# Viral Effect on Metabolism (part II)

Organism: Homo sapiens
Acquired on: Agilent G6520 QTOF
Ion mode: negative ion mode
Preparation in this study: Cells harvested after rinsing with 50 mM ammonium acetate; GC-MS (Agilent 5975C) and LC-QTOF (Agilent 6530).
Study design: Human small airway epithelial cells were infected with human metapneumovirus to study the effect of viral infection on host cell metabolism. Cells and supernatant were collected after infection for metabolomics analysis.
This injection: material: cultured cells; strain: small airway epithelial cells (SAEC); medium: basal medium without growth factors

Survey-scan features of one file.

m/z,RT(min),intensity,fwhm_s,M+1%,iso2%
202.053,23.77,7.7e2,51,-,-
552.821,23.77,7.7e2,12,-,-
260.919,23.80,1.7e3,309,-,-
284.267,23.82,1.6e3,122,-,-
234.049,23.82,8.7e2,26,-,-
119.136,23.82,8.4e2,55,-,-
457.831,23.82,8.3e2,64,-,-
196.904,23.83,1.4e3,9,-,-
176.973,23.83,8.4e2,14,-,-
143.109,23.85,1.1e3,17,-,-
195.033,23.85,9.7e2,33,-,-
288.910,23.88,1.7e3,23,-,-
591.340,23.88,7.7e2,17,-,-
325.020,23.90,7.8e2,29,-,-
176.978,23.92,1.0e3,12,-,-
204.913,23.92,9.0e2,182,-,-
318.261,23.93,1.1e3,62,-,-
272.884,23.93,1.1e3,19,-,-
517.850,23.93,1.1e3,151,-,-
461.285,23.93,9.4e2,30,-,-
418.255,23.93,8.2e2,9,-,-
609.353,23.95,1.0e3,25,-,-
270.932,23.95,1.0e3,23,-,-
706.993,23.97,1.0e3,145,-,-
255.024,23.97,9.1e2,78,-,-
253.216,23.97,9.1e2,83,-,-
415.872,23.97,8.3e2,47,-,-
216.918,24.00,8.4e2,34,-,-
196.903,24.02,1.2e3,12,-,-
442.869,24.02,8.5e2,11,-,-
297.025,24.03,1.0e3,16,-,-
199.170,24.03,7.8e2,75,-,-
448.264,24.03,7.7e2,8,-,-
380.899,24.05,1.3e3,7,37,-
196.992,24.05,1.1e3,26,-,-
337.235,24.05,8.7e2,19,-,-
112.985,24.05,8.3e2,61,-,-
195.035,24.05,8.0e2,5,-,-
270.881,24.07,1.7e3,123,-,-
448.271,24.10,1.0e3,16,-,-
371.004,24.10,8.2e2,27,-,-
458.828,24.10,7.9e2,34,-,-
215.034,24.12,8.2e2,44,-,-
578.815,24.13,1.5e3,221,-,-
379.907,24.13,8.7e2,93,-,-
271.078,24.13,7.8e2,47,-,-
391.249,24.17,8.9e2,41,-,-
339.894,24.17,8.7e2,54,-,-
354.854,24.18,9.7e2,34,-,-
276.929,24.18,9.6e2,85,-,-
372.865,24.18,7.5e2,17,-,-
330.997,24.20,1.1e3,93,-,-
463.291,24.22,7.9e2,10,-,-
364.235,24.22,7.7e2,10,-,-
176.978,24.23,1.1e3,17,-,-
286.048,24.23,8.7e2,38,-,-
288.910,24.25,1.6e3,7,-,-
272.936,24.28,1.2e3,16,-,-
311.902,24.28,1.1e3,54,-,-
364.888,24.28,8.4e2,65,-,-
271.080,24.30,9.1e2,9,-,-
416.870,24.30,7.8e2,150,-,-
255.025,24.33,1.1e3,21,-,-
592.329,24.33,8.4e2,38,-,-
579.814,24.33,8.1e2,90,-,-
195.032,24.35,1.2e3,19,-,-
477.836,24.35,7.7e2,26,-,-
176.974,24.37,8.0e2,10,-,-
449.284,24.38,1.4e3,8,-,-
275.106,24.38,1.2e3,44,-,-
441.871,24.42,9.9e2,117,-,-
442.869,24.42,9.4e2,83,-,-
461.291,24.43,1.0e3,9,-,-
448.987,24.43,8.3e2,61,-,-
121.129,24.45,1.3e3,187,-,-
271.078,24.47,9.9e2,6,-,-
150.947,24.47,7.8e2,59,-,-
227.203,24.48,1.1e3,16,-,-
119.136,24.48,8.1e2,31,-,-
455.834,24.48,7.9e2,75,-,-
432.263,24.50,1.0e3,41,-,-
355.999,24.50,7.6e2,37,-,-
364.887,24.52,1.0e3,26,-,-
415.873,24.52,8.9e2,99,-,-
417.268,24.52,8.0e2,62,-,-
354.854,24.53,1.1e3,116,-,-
191.021,24.53,8.1e2,24,-,-
270.933,24.55,1.2e3,31,-,-
196.992,24.55,1.1e3,13,-,-
476.336,24.55,9.9e2,14,-,-
271.081,24.55,9.1e2,37,-,-
475.302,24.55,7.9e2,43,-,-
271.028,24.57,1.6e3,65,-,-
434.971,24.57,1.4e3,49,-,-
275.880,24.57,7.5e2,7,-,-
365.254,24.58,8.8e2,7,-,-
255.021,24.58,7.9e2,12,-,-
318.261,24.62,1.0e3,93,-,-
276.883,24.62,7.5e2,10,-,-
325.029,24.63,8.4e2,9,-,-
286.048,24.63,7.9e2,21,-,-
583.341,24.63,7.6e2,43,-,-
192.069,24.65,1.3e3,46,-,-
457.832,24.65,8.7e2,58,-,-
215.033,24.67,8.9e2,12,-,-
276.222,24.68,9.3e2,69,-,-
272.883,24.70,8.9e2,36,-,-
448.984,24.70,7.6e2,9,-,-
171.139,24.72,1.0e3,51,-,-
176.978,24.72,9.4e2,23,-,-
494.937,24.73,9.1e2,138,-,-
168.964,24.75,1.3e3,77,-,-
608.380,24.75,8.4e2,75,-,-
119.136,24.75,8.0e2,28,-,-
476.330,24.77,1.0e3,14,-,-
195.035,24.77,1.0e3,32,-,-
116.999,24.77,1.0e3,16,-,-
448.264,24.78,8.6e2,9,-,-
432.263,24.85,1.0e3,32,-,-
216.921,24.85,9.5e2,18,-,-
435.284,24.87,1.5e3,83,-,-
339.031,24.87,8.7e2,8,-,-
364.235,24.87,8.2e2,20,-,-
599.376,24.87,8.1e2,50,-,-
500.838,24.88,9.3e2,33,-,-
325.026,24.88,8.4e2,12,-,-
325.020,24.90,8.6e2,21,-,-
216.917,24.90,7.6e2,30,-,-
345.011,24.92,1.1e3,28,26,-
318.887,24.93,1.6e3,180,-,-
254.905,24.93,1.5e3,56,-,-
195.032,24.93,1.2e3,16,-,-
272.883,24.93,8.0e2,9,-,-
552.817,24.95,1.5e3,117,-,-
463.292,24.95,7.5e2,8,-,-
475.301,24.97,8.4e2,53,-,-
476.335,24.98,1.1e3,25,-,-
255.023,24.98,9.4e2,31,-,-
450.311,24.98,8.2e2,19,-,-
286.045,25.00,9.1e2,13,-,-
254.951,25.00,8.5e2,8,-,-
165.137,25.03,1.2e3,7,-,-
473.844,25.05,1.5e3,206,-,-
176.974,25.05,7.8e2,9,-,-
253.070,25.07,1.1e3,39,-,-
577.818,25.07,7.6e2,99,-,-
254.906,25.08,1.4e3,14,-,-
519.847,25.08,9.6e2,79,-,-
353.855,25.08,8.1e2,65,-,-
490.802,25.08,7.7e2,42,-,-
365.245,25.08,7.6e2,13,-,-
463.285,25.10,7.9e2,11,-,-
435.287,25.13,1.1e3,15,-,-
216.919,25.15,7.9e2,31,-,-
435.283,25.17,1.3e3,50,-,-
286.049,25.17,8.3e2,32,-,-
254.957,25.18,8.0e2,13,-,-
996.015,25.23,1.3e3,20,30,-
276.221,25.23,9.9e2,29,-,-
599.374,25.23,8.6e2,23,-,-
430.834,25.25,1.2e3,140,-,-
417.270,25.25,9.4e2,28,-,-
271.030,25.27,1.4e3,6,-,-
254.021,25.27,9.0e2,17,-,-
372.866,25.27,7.9e2,11,-,-
198.954,25.28,1.4e3,13,-,-
263.038,25.28,1.4e3,71,-,-
176.975,25.28,8.6e2,10,-,-
241.216,25.28,8.1e2,14,-,-
255.021,25.30,9.1e2,8,-,-
463.290,25.30,8.1e2,6,-,-
353.857,25.33,9.3e2,60,-,-
205.053,25.35,8.3e2,49,-,-
441.871,25.37,1.1e3,74,-,-
255.024,25.37,8.7e2,9,-,-
205.055,25.42,8.0e2,7,-,-
476.331,25.45,1.3e3,33,-,-
227.201,25.45,1.0e3,113,-,-
461.289,25.45,9.7e2,48,-,-
591.330,25.45,8.4e2,8,-,-
176.974,25.45,7.7e2,6,-,-
196.905,25.47,1.5e3,57,-,-
439.875,25.47,1.3e3,99,-,-
311.901,25.47,1.1e3,52,-,-
271.080,25.48,8.7e2,35,-,-
434.970,25.50,1.3e3,80,-,-
253.068,25.50,1.3e3,7,-,-
458.829,25.50,1.1e3,58,-,-
255.021,25.50,1.0e3,19,-,-
248.972,25.53,1.5e3,174,-,-
364.889,25.53,1.3e3,60,-,-
196.993,25.53,1.1e3,52,-,-
337.235,25.55,1.1e3,145,-,-
253.218,25.55,9.2e2,32,-,-
235.182,25.55,8.3e2,10,-,-
583.345,25.55,7.8e2,26,-,-
284.267,25.57,1.5e3,101,-,-
191.021,25.57,8.8e2,22,-,-
254.023,25.58,8.0e2,27,-,-
196.991,25.60,9.3e2,9,-,-
391.245,25.60,9.2e2,35,-,-
134.971,25.62,1.5e3,172,-,-
473.274,25.62,1.0e3,16,-,-
365.252,25.62,8.2e2,29,-,-
209.069,25.65,1.5e3,59,-,-
475.298,25.65,8.1e2,35,-,-
241.216,25.67,8.6e2,8,-,-
314.885,25.67,7.7e2,7,-,-
374.854,25.68,1.0e3,99,-,-
908.054,25.70,1.0e3,179,-,-
364.235,25.70,8.1e2,31,-,-
202.054,25.72,1.3e3,12,-,-
263.036,25.72,1.3e3,19,-,-
450.311,25.72,9.5e2,44,-,-
254.956,25.72,7.9e2,30,-,-
270.881,25.73,1.7e3,169,-,-
605.997,25.73,9.9e2,76,-,-
196.995,25.73,8.0e2,7,-,-
371.001,25.73,7.7e2,24,-,-
536.806,25.77,9.6e2,146,-,-
432.265,25.78,1.0e3,53,-,-
476.339,25.80,1.2e3,7,-,-
272.939,25.80,7.9e2,15,-,-
1062.019,25.82,9.7e2,214,-,-
461.292,25.82,8.7e2,13,-,-
457.832,25.82,8.6e2,60,-,-
435.289,25.83,8.9e2,4,-,-
291.103,25.83,8.8e2,7,-,-
216.917,25.85,8.4e2,43,-,-
196.908,25.87,1.5e3,11,-,-
330.997,25.87,1.3e3,118,-,-
212.922,25.87,7.6e2,9,-,-
284.265,25.88,1.4e3,13,-,-
312.901,25.88,1.3e3,120,-,-
253.071,25.88,1.1e3,11,-,-
357.996,25.88,7.8e2,28,-,-
255.022,25.90,9.6e2,16,-,-
371.867,25.90,8.6e2,117,-,-
198.908,25.92,8.5e2,8,-,-
196.992,25.93,9.0e2,17,-,-
331.000,25.95,1.3e3,12,-,-
448.263,25.95,7.9e2,9,-,-
535.806,25.97,1.2e3,195,-,-
439.871,25.97,9.8e2,8,-,-
415.871,25.97,7.9e2,52,-,-
318.887,25.98,1.5e3,70,-,-
272.883,25.98,9.0e2,88,-,-
442.866,25.98,8.6e2,17,-,-
374.853,26.00,9.5e2,31,39,-
270.935,26.00,9.2e2,19,-,-
450.314,26.00,8.7e2,13,-,-
351.097,26.00,8.1e2,42,-,-
196.996,26.02,1.2e3,23,-,-
256.238,26.03,1.6e3,11,-,-
432.261,26.03,1.1e3,14,-,-
441.871,26.03,1.1e3,45,-,-
119.136,26.03,8.2e2,101,-,-
457.829,26.03,8.1e2,47,-,-
435.285,26.05,1.3e3,14,-,-
372.868,26.05,7.8e2,28,-,-
297.028,26.07,9.6e2,58,-,-
448.268,26.07,9.5e2,101,-,-
418.252,26.07,8.8e2,12,-,-
286.051,26.07,8.1e2,11,-,-
253.071,26.08,1.1e3,13,-,-
500.838,26.08,9.7e2,77,-,-
473.274,26.08,9.3e2,8,-,-
364.888,26.10,1.3e3,64,-,-
263.041,26.12,1.2e3,64,-,-
499.273,26.12,8.0e2,19,-,-
270.935,26.15,1.3e3,18,-,-
448.268,26.15,8.9e2,14,-,-
116.998,26.18,9.7e2,27,-,-
204.914,26.18,8.2e2,28,-,-
241.218,26.18,7.6e2,14,-,-
494.939,26.22,8.3e2,32,-,-
389.018,26.22,7.7e2,59,-,-
254.905,26.25,1.5e3,94,-,-
780.028,26.25,1.2e3,191,-,-
413.874,26.25,8.2e2,8,-,-
605.997,26.25,8.1e2,82,-,-
287.912,26.27,9.7e2,112,-,-
165.136,26.28,1.1e3,14,-,-
94.981,26.28,1.0e3,74,-,-
354.854,26.28,8.8e2,38,-,-
313.982,26.28,7.9e2,5,-,-
325.025,26.32,9.2e2,15,-,-
334.144,26.32,8.6e2,6,-,-
254.956,26.32,7.6e2,6,-,-
167.024,26.33,1.1e3,69,-,-
286.047,26.35,8.4e2,54,-,-
312.901,26.37,1.2e3,23,-,-
196.904,26.38,1.6e3,30,-,-
416.875,26.38,8.0e2,11,-,-
155.060,26.40,1.2e3,272,-,-
297.028,26.42,8.9e2,13,-,-
192.069,26.43,1.2e3,65,-,-
519.847,26.45,8.0e2,11,-,-
374.852,26.45,7.8e2,13,-,-
446.282,26.45,7.5e2,10,-,-
442.867,26.47,8.1e2,26,-,-
216.918,26.47,8.0e2,6,-,-
783.442,26.50,1.1e3,12,-,-
165.136,26.52,1.0e3,40,-,-
347.214,26.52,9.4e2,11,-,-
253.216,26.52,8.1e2,19,-,-
379.909,26.52,7.9e2,32,-,-
330.996,26.53,1.4e3,25,-,-
783.439,26.53,9.8e2,73,-,-
781.467,26.55,1.0e3,30,61,-
307.015,26.55,9.1e2,25,-,-
297.033,26.55,8.7e2,18,-,-
801.449,26.55,7.7e2,11,-,-
291.098,26.55,7.6e2,8,-,-
230.993,26.57,1.1e3,7,-,-
116.997,26.58,1.1e3,29,-,-
949.524,26.58,8.1e2,19,-,-
610.353,26.60,1.3e3,7,-,-
489.296,26.60,1.1e3,6,-,-
929.546,26.60,8.4e2,16,-,-
931.509,26.62,7.7e2,14,-,-
780.027,26.63,1.0e3,34,-,-
548.298,26.63,8.1e2,7,-,-
391.249,26.65,1.4e3,22,-,-
327.016,26.65,1.2e3,14,-,-
271.076,26.65,1.1e3,10,-,-
311.905,26.65,9.1e2,10,-,-
255.020,26.68,8.9e2,14,-,-
168.964,26.70,1.4e3,109,-,-
446.273,26.70,9.6e2,16,-,-
303.214,26.70,8.2e2,6,-,-
348.214,26.72,7.5e2,9,-,-
477.324,26.73,1.7e3,6,-,-
337.234,26.73,1.2e3,11,-,-
430.252,26.73,9.7e2,17,-,-
232.178,26.75,1.4e3,14,-,-
462.290,26.75,1.3e3,22,-,-
478.311,26.75,1.0e3,8,-,-
567.306,26.75,8.2e2,9,-,-
325.185,26.75,7.7e2,20,-,-
301.236,26.77,1.7e3,34,-,-
415.283,26.77,1.4e3,14,-,-
436.280,26.77,1.4e3,37,-,-
601.349,26.77,1.1e3,35,-,-
255.025,26.77,1.0e3,7,-,-
517.279,26.77,8.9e2,10,-,-
313.237,26.77,8.5e2,14,-,-
390.963,26.77,8.4e2,20,-,-
507.317,26.77,7.6e2,11,-,-
758.426,26.77,7.6e2,12,-,-
474.279,26.78,1.2e3,5,-,-
180.996,26.78,1.1e3,13,-,-
627.357,26.78,1.1e3,17,-,-
650.419,26.78,1.0e3,56,-,-
262.073,26.78,9.2e2,8,-,-
248.176,26.78,8.1e2,24,-,-
117.000,26.80,1.6e3,80,-,-
261.128,26.80,1.2e3,30,-,-
488.289,26.80,1.2e3,18,-,-
291.213,26.80,9.0e2,26,-,-
626.375,26.80,8.5e2,22,-,-
775.433,26.82,1.4e3,24,-,-
495.283,26.82,1.2e3,37,-,-
538.327,26.82,1.2e3,39,-,-
517.289,26.82,1.1e3,15,-,-
627.366,26.82,1.0e3,17,-,-
470.256,26.82,9.5e2,12,-,-
603.347,26.82,9.3e2,43,-,-
649.344,26.82,9.0e2,21,-,-
303.216,26.82,8.8e2,28,-,-
652.384,26.82,8.4e2,25,-,-
460.310,26.83,1.6e3,13,-,-
600.376,26.83,1.4e3,37,-,-
635.363,26.83,1.4e3,41,47,64
420.263,26.83,1.3e3,24,-,-
757.426,26.83,1.3e3,53,-,-
548.289,26.83,1.0e3,24,-,-
491.291,26.83,9.9e2,19,-,-
505.265,26.83,8.1e2,9,-,-
499.280,26.85,1.7e3,29,-,-
406.247,26.85,1.4e3,33,-,-
584.333,26.85,1.3e3,24,-,-
515.278,26.85,1.3e3,20,-,-
431.271,26.85,1.2e3,17,-,-
249.977,26.85,1.2e3,8,-,-
488.962,26.85,9.0e2,15,-,-
667.352,26.85,8.0e2,10,-,-
445.291,26.87,1.7e3,28,-,-
490.306,26.87,1.4e3,17,-,-
571.237,26.87,1.2e3,34,-,-
351.100,26.87,1.1e3,6,-,-
617.360,26.87,1.0e3,32,-,-
537.336,26.87,9.9e2,17,-,-
776.433,26.87,9.9e2,21,-,-
369.101,26.87,9.6e2,20,-,-
699.429,26.87,9.3e2,49,-,-
514.296,26.87,9.2e2,10,-,-
629.366,26.87,7.9e2,7,-,-
497.285,26.88,1.7e3,17,-,-
236.179,26.88,1.7e3,13,-,-
